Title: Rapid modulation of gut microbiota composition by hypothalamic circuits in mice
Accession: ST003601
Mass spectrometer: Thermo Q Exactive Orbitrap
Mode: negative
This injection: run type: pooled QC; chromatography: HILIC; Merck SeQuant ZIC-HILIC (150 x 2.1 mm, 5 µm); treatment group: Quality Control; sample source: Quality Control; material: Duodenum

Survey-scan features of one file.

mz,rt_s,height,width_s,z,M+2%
184.9852,1806,2.1e4,26,-,-
253.8350,1809,3.4e4,198,-,-
173.0099,1809,2.8e4,45,-,-
124.0416,1809,2.0e4,23,-,-
262.9372,1809,2.0e4,26,-,-
94.9259,1813,5.2e5,135,-,-
146.9479,1813,2.0e4,36,-,-
84.0288,1813,1.9e4,19,-,-
132.9476,1813,1.9e4,36,-,-
72.9433,1816,8.9e4,58,-,-
183.0129,1816,3.3e4,42,-,-
166.0553,1816,2.5e4,29,-,-
140.0114,1819,6.1e4,32,-,-
147.0311,1819,5.3e4,160,-,-
155.0109,1819,2.2e4,26,-,-
138.0321,1822,9.9e4,81,-,-
69.0095,1822,8.1e4,170,-,-
137.0004,1822,4.9e4,52,-,-
168.8588,1822,4.6e4,78,-,-
192.0676,1822,3.3e4,81,-,-
144.0314,1822,3.1e4,149,-,-
90.9861,1822,3.0e4,49,-,-
164.0728,1822,2.0e4,33,-,-
227.9506,1822,2.0e4,39,-,-
132.9891,1822,2.0e4,42,-,-
128.9308,1822,1.9e4,26,-,-
90.9861,1826,3.3e4,117,-,-
363.8349,1826,2.4e4,39,-,-
81.9786,1826,1.8e4,23,-,-
134.9771,1829,3.6e4,223,-,-
255.0877,1829,2.6e4,29,-,-
127.0526,1829,2.1e4,36,-,-
224.0414,1829,2.1e4,19,-,-
119.0264,1832,2.4e4,78,-,-
255.0098,1832,1.8e4,29,-,-
120.9292,1835,3.2e4,62,-,-
183.0096,1835,2.7e4,78,-,-
99.0096,1835,2.7e4,58,-,-
112.9552,1835,1.9e4,65,-,-
69.0095,1839,1.0e5,36,-,-
